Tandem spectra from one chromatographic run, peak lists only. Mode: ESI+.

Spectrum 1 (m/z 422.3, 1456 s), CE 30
mz,intensity
50.4,321
53.1,426
54.0,360
55.2,328
60.2,339
60.2,356
62.9,353
63.0,360
65.0,353
70.8,509
70.9,447
73.6,392
73.9,383
77.6,371
80.8,473
84.4,359
103.9,408
124.9,422
135.1,358
220.2,425
225.0,999
301.5,539

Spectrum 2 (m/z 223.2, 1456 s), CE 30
mz,intensity
56.9,659
63.4,873
63.4,999
66.0,895
68.7,783
68.7,690
71.8,708
72.0,630
73.9,638
78.5,689
83.5,671
112.4,647
137.1,688
143.3,650
145.2,699
165.3,663
168.1,679
205.4,696

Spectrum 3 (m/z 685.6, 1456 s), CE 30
mz,intensity
50.9,222
58.9,186
60.6,239
61.0,219
63.1,226
65.3,242
65.7,218
68.2,216
74.2,270
74.3,220
76.4,214
84.8,241
96.8,211
104.8,222
126.7,212
127.5,237
129.5,264
185.3,269
188.2,240
188.8,215
207.8,237
301.5,999
305.0,260
453.1,234
514.3,271

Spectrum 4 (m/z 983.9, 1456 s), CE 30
mz,intensity
68.2,643
72.9,619
78.8,644
80.8,671
84.6,853
84.6,651
84.6,707
93.0,635
102.1,706
201.7,631
230.4,860
237.0,621
276.7,767
293.0,628
301.5,999
341.3,699
370.2,740
420.9,678
436.7,727
455.6,673

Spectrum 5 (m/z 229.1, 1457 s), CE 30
mz,intensity
52.3,823
57.9,812
58.2,788
62.9,691
62.9,923
65.3,807
65.4,811
68.2,832
73.9,893
74.0,999
74.0,808
80.4,790
92.6,769
101.5,813
134.4,791
136.6,786
141.4,878
147.9,819
152.4,834
162.3,774
168.9,797
172.4,890
217.7,805
223.7,823

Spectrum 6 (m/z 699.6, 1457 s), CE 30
mz,intensity
51.3,350
71.5,430
77.9,421
78.0,377
93.4,445
100.7,386
112.0,402
117.3,480
127.8,460
134.6,375
174.2,363
186.5,436
188.4,442
227.7,352
257.8,461
301.5,999
318.6,423
406.7,437
437.4,514
447.8,425
570.1,368

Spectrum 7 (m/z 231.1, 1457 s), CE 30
mz,intensity
57.9,312
61.0,272
71.1,292
73.6,341
74.2,396
88.0,319
94.9,286
177.6,270
220.4,267
222.7,999
222.7,457

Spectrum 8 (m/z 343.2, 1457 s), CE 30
mz,intensity
50.8,287
51.9,322
55.4,370
57.9,310
60.1,297
65.5,305
68.2,314
71.1,330
74.1,376
77.4,311
86.5,302
87.4,299
96.1,468
131.1,343
160.9,336
207.5,343
223.2,999
239.8,350
296.6,297
301.5,498
322.0,298

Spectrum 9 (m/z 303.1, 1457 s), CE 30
mz,intensity
52.1,344
55.1,333
59.7,367
62.9,418
65.4,357
68.1,415
91.5,364
97.6,397
112.6,361
123.2,369
157.2,382
172.0,350
183.8,347
207.3,372
222.6,999
231.3,421
291.5,370
301.5,445

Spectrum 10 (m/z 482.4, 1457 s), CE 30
mz,intensity
54.5,185
56.4,200
60.1,178
61.0,170
63.0,181
63.4,218
63.5,231
67.4,196
68.7,190
71.2,186
71.6,204
134.8,227
141.7,189
170.1,198
203.1,191
208.4,226
221.3,999
221.3,448
229.7,192
257.6,212
301.5,410
319.9,198

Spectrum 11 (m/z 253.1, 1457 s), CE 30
mz,intensity
51.3,765
60.5,730
60.6,999
62.9,954
63.0,823
68.2,863
68.2,911
68.2,979
68.2,864
68.8,913
74.5,819
80.9,847
101.2,851
107.7,944
206.9,900
217.3,849
250.5,900

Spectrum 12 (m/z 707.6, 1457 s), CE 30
mz,intensity
59.5,163
63.0,196
63.0,198
63.0,176
63.1,213
68.2,221
72.7,163
74.2,170
102.3,170
110.6,189
129.2,185
222.1,999
222.4,205
301.5,329
354.7,181
356.0,170
365.2,232
375.2,195
540.0,193

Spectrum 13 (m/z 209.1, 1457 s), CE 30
mz,intensity
52.5,749
54.2,726
59.8,884
62.8,947
65.3,959
65.4,999
71.0,912
89.7,917
93.0,799
120.9,988
162.8,961
172.2,771
188.1,839
201.1,840

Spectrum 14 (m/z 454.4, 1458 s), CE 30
mz,intensity
51.9,224
52.6,247
56.6,212
58.9,261
63.5,267
66.7,255
68.8,259
68.8,236
71.5,213
77.7,224
88.7,246
134.9,252
157.0,237
166.2,269
221.5,999
221.5,392
301.5,364

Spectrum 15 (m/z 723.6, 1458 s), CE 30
mz,intensity
59.9,264
63.0,391
65.5,290
65.5,269
65.5,324
65.6,325
68.2,352
71.1,257
71.1,270
71.1,239
71.2,246
74.2,254
81.0,317
96.7,246
100.0,252
102.4,249
106.4,253
119.9,296
133.2,260
150.7,249
157.4,287
203.7,266
213.4,249
223.2,999
227.1,295
301.5,505
364.0,279
591.0,280

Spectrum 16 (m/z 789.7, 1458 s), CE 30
mz,intensity
55.7,327
58.5,247
60.3,271
62.8,380
65.4,319
67.5,313
68.2,297
74.1,380
81.4,312
82.8,271
84.3,267
88.5,375
97.7,304
175.9,320
192.7,335
213.2,296
224.3,999
227.1,303
265.8,365
497.7,357
503.6,305
582.9,290
718.7,292

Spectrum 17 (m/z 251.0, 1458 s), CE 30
mz,intensity
56.1,323
58.8,277
63.9,347
67.7,382
68.8,353
71.6,387
81.7,573
107.4,344
108.4,310
131.7,310
162.4,387
224.2,396
224.3,999
239.6,345

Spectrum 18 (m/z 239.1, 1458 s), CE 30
mz,intensity
50.1,310
54.5,261
63.0,280
63.1,350
65.7,289
68.3,368
68.4,311
72.7,285
74.1,251
77.6,298
92.9,278
101.5,281
102.5,276
112.5,319
131.0,291
132.9,342
170.4,286
171.5,300
174.6,342
180.3,293
196.8,281
215.8,362
221.9,700
221.9,999
226.0,312

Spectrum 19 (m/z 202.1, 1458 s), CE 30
mz,intensity
52.8,782
62.5,784
62.9,835
64.8,789
74.1,881
77.3,848
107.5,770
108.6,860
113.1,999
117.4,939
132.1,833
139.6,793

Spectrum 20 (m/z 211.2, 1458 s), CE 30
mz,intensity
58.1,829
63.5,995
65.8,828
66.4,946
68.0,784
68.5,897
68.7,885
68.8,762
71.6,725
79.2,779
82.9,765
86.1,778
90.3,876
91.1,793
98.1,999
101.3,783
106.5,861
124.5,848
131.1,864
134.1,850
137.1,871
167.0,779
177.4,798
186.7,883

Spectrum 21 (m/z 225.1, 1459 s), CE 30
mz,intensity
56.1,899
56.3,736
56.6,831
63.4,755
67.5,856
77.4,728
80.1,737
86.6,774
111.1,999

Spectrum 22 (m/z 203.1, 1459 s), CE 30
mz,intensity
64.4,782
65.5,880
71.0,933
71.0,905
71.5,825
79.7,756
81.7,935
88.1,847
93.1,830
93.6,902
96.1,754
96.2,869
102.3,807
105.1,827
107.7,999
110.8,889
111.6,833
123.4,855
150.7,836
151.7,783
161.6,979

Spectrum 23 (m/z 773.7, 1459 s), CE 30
mz,intensity
53.9,500
56.0,525
62.9,787
65.4,461
65.4,478
66.0,537
68.0,539
68.4,558
77.3,511
88.4,566
102.1,556
102.1,498
123.4,471
133.5,632
143.8,526
176.5,549
196.0,535
245.9,632
258.6,562
286.6,527
301.5,999
555.6,531
610.8,579
740.5,572

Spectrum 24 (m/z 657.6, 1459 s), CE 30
mz,intensity
58.6,437
60.5,459
65.4,514
68.2,467
70.9,535
71.0,448
74.1,446
74.1,499
75.2,470
84.1,437
84.5,484
84.5,470
85.6,414
89.7,509
91.1,479
127.6,436
147.0,473
150.2,563
222.3,455
224.5,999
224.5,863
244.0,465
323.7,443
330.8,456
366.0,464

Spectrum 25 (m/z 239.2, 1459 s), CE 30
mz,intensity
54.5,450
61.0,652
61.0,438
61.2,533
63.4,572
63.5,441
63.5,511
63.6,532
66.0,454
66.1,464
69.4,547
71.6,553
88.6,454
96.3,614
97.6,500
105.2,494
122.7,515
150.5,467
224.5,767
224.5,999
237.1,462

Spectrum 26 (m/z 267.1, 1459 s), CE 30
mz,intensity
56.4,275
60.6,218
63.1,225
63.1,225
65.6,303
66.0,229
68.3,241
68.7,267
74.3,290
74.3,260
102.1,289
110.2,238
116.8,237
143.3,293
145.4,249
223.0,999
255.9,239

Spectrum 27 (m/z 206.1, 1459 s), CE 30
mz,intensity
54.0,692
57.3,999
58.2,715
58.2,702
58.6,700
62.9,787
65.3,783
65.4,725
65.4,894
68.1,912
71.0,827
74.0,879
74.0,843
81.6,807
84.5,644
85.3,780
92.0,673
97.6,781
123.9,906
132.0,719
161.8,765

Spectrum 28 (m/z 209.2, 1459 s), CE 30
mz,intensity
51.0,734
55.8,659
63.4,878
63.4,779
63.5,759
63.5,999
66.0,968
66.7,750
68.7,749
68.7,813
78.0,885
85.3,785
89.2,675
89.3,866
101.6,908
120.4,801
129.1,815
157.4,824
175.9,673
193.1,692
193.4,821
194.6,710

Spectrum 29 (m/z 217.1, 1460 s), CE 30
mz,intensity
53.4,630
55.0,592
60.4,657
62.9,733
63.0,750
63.1,752
65.4,708
65.4,705
65.5,643
65.5,665
65.5,702
66.4,686
71.1,999
74.1,773
102.3,685
103.9,677
107.3,643
125.0,700
145.5,708
146.8,706
148.1,649
156.3,714
213.0,701

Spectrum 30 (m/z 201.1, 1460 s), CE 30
mz,intensity
55.0,758
62.9,924
62.9,946
63.0,754
64.8,967
65.4,894
68.2,876
72.0,771
89.1,774
92.8,788
98.9,999
102.1,735
119.7,869
138.4,800
138.8,811
143.9,788

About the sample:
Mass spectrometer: Thermo Q Exactive HF-X Orbitrap
Run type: pooled QC
Method: reversed phase C30, polarity switching
Run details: sec fraction: QC Pool; sample source: Plasma VLDL Fraction; chromatography: Reversed phase; Thermo Accucore C30 (150 x 2.1 mm, 2.6 µm)
Title: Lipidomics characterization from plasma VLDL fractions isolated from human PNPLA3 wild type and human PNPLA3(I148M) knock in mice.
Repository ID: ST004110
